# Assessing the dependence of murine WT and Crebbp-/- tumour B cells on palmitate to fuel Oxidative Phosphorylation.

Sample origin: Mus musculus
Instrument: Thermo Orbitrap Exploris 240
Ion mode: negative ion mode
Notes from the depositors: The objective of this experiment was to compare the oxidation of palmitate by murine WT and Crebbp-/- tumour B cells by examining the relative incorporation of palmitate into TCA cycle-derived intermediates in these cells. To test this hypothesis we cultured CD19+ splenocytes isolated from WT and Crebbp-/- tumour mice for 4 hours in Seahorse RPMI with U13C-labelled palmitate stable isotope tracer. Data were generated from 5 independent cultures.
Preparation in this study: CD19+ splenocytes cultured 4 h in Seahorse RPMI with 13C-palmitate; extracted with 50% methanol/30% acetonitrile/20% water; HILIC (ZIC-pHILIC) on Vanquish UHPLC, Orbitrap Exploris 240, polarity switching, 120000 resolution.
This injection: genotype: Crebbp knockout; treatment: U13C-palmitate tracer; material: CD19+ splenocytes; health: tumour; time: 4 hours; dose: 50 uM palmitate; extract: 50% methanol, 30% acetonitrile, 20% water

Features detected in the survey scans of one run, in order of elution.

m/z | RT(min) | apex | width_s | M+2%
633.260 | 7.06 | 5.4e4 | 26 | -
235.954 | 7.06 | 4.8e4 | 33 | -
272.019 | 7.08 | 1.2e5 | 21 | -
165.058 | 7.08 | 9.9e4 | 8 | -
443.150 | 7.08 | 3.9e4 | 24 | -
610.212 | 7.08 | 3.7e4 | 21 | -
118.051 | 7.09 | 5.7e5 | 4 | -
250.037 | 7.09 | 2.2e5 | 29 | -
378.146 | 7.09 | 1.1e5 | 29 | -
275.054 | 7.09 | 8.3e4 | 19 | -
166.051 | 7.09 | 7.5e4 | 14 | -
328.155 | 7.09 | 4.4e4 | 87 | -
167.054 | 7.11 | 7.7e4 | 33 | -
166.059 | 7.11 | 7.0e4 | 37 | -
843.344 | 7.11 | 4.1e4 | 27 | -
165.058 | 7.12 | 1.2e5 | 7 | -
80.012 | 7.12 | 3.9e4 | 44 | -
241.072 | 7.14 | 5.4e4 | 99 | -
172.000 | 7.14 | 3.6e4 | 30 | -
300.130 | 7.16 | 1.8e5 | 9 | -
166.058 | 7.16 | 5.8e4 | 41 | -
215.033 | 7.17 | 8.1e5 | 16 | -
165.019 | 7.17 | 5.5e5 | 26 | -
211.001 | 7.17 | 1.3e5 | 8 | -
302.073 | 7.17 | 5.3e4 | 14 | -
369.121 | 7.17 | 5.2e4 | 29 | -
292.016 | 7.19 | 5.4e5 | 10 | -
217.030 | 7.19 | 2.8e5 | 17 | -
329.139 | 7.19 | 1.9e5 | 10 | -
307.095 | 7.19 | 1.9e5 | 8 | -
358.135 | 7.19 | 1.7e5 | 8 | -
259.091 | 7.19 | 1.5e5 | 7 | -
72.009 | 7.19 | 8.9e4 | 192 | -
239.077 | 7.19 | 8.3e4 | 15 | -
540.227 | 7.19 | 6.2e4 | 7 | -
329.077 | 7.19 | 6.0e4 | 9 | -
294.013 | 7.19 | 4.7e4 | 7 | -
518.182 | 7.19 | 3.9e4 | 6 | -
310.078 | 7.20 | 2.8e5 | 10 | -
292.067 | 7.20 | 1.3e5 | 10 | -
179.035 | 7.20 | 5.0e4 | 98 | -
562.208 | 7.20 | 4.7e4 | 7 | -
293.015 | 7.20 | 4.0e4 | 10 | -
203.056 | 7.20 | 3.6e4 | 19 | -
369.993 | 7.22 | 4.5e4 | 8 | -
76.988 | 7.23 | 1.0e5 | 5 | -
304.134 | 7.23 | 4.7e4 | 7 | -
162.960 | 7.23 | 3.9e4 | 24 | -
282.034 | 7.23 | 3.9e4 | 11 | -
194.119 | 7.23 | 3.9e4 | 29 | -
601.232 | 7.25 | 1.4e5 | 13 | -
106.041 | 7.25 | 1.2e5 | 7 | -
390.144 | 7.26 | 3.0e5 | 14 | -
349.161 | 7.26 | 3.0e5 | 15 | -
623.214 | 7.26 | 7.6e4 | 15 | -
216.036 | 7.26 | 6.5e4 | 16 | -
330.123 | 7.26 | 5.4e4 | 11 | -
179.056 | 7.28 | 4.0e5 | 14 | -
242.052 | 7.28 | 1.7e5 | 19 | -
361.007 | 7.28 | 1.5e5 | 18 | -
359.119 | 7.28 | 1.5e5 | 8 | -
248.058 | 7.28 | 1.2e5 | 13 | -
283.030 | 7.28 | 1.1e5 | 19 | -
260.058 | 7.28 | 4.3e4 | 13 | -
141.018 | 7.28 | 3.8e4 | 32 | -
270.102 | 7.28 | 3.6e4 | 32 | -
147.030 | 7.29 | 4.6e5 | 90 | -
71.014 | 7.29 | 3.6e5 | 46 | -
113.024 | 7.29 | 2.5e5 | 36 | -
83.014 | 7.29 | 7.6e4 | 106 | -
417.188 | 7.29 | 6.8e4 | 16 | -
461.160 | 7.29 | 4.8e4 | 64 | -
360.011 | 7.29 | 4.1e4 | 17 | -
353.073 | 7.29 | 3.7e4 | 10 | -
129.019 | 7.31 | 7.1e5 | 139 | -
191.020 | 7.31 | 6.1e5 | 98 | -
254.015 | 7.31 | 1.9e5 | 43 | -
757.271 | 7.31 | 5.8e4 | 5 | -
353.043 | 7.31 | 4.6e4 | 6 | -
313.051 | 7.33 | 3.7e5 | 7 | -
546.183 | 7.33 | 2.0e5 | 7 | -
375.950 | 7.33 | 1.5e5 | 9 | -
116.929 | 7.33 | 1.5e5 | 36 | -
135.971 | 7.33 | 1.0e5 | 151 | -
206.010 | 7.33 | 6.2e4 | 7 | -
537.140 | 7.33 | 5.6e4 | 6 | -
568.165 | 7.33 | 4.5e4 | 5 | -
133.077 | 7.33 | 4.4e4 | 216 | -
418.172 | 7.33 | 4.0e4 | 27 | -
236.005 | 7.33 | 4.0e4 | 30 | -
297.973 | 7.34 | 6.5e5 | 8 | -
482.092 | 7.34 | 2.9e5 | 7 | 17
164.000 | 7.34 | 1.3e5 | 22 | -
693.180 | 7.34 | 9.0e4 | 6 | -
818.195 | 7.34 | 6.9e4 | 4 | -
629.089 | 7.34 | 6.7e4 | 6 | -
298.972 | 7.34 | 6.5e4 | 24 | -
218.010 | 7.34 | 5.2e4 | 4 | -
315.047 | 7.34 | 4.3e4 | 4 | -
126.003 | 7.36 | 7.1e5 | 5 | -
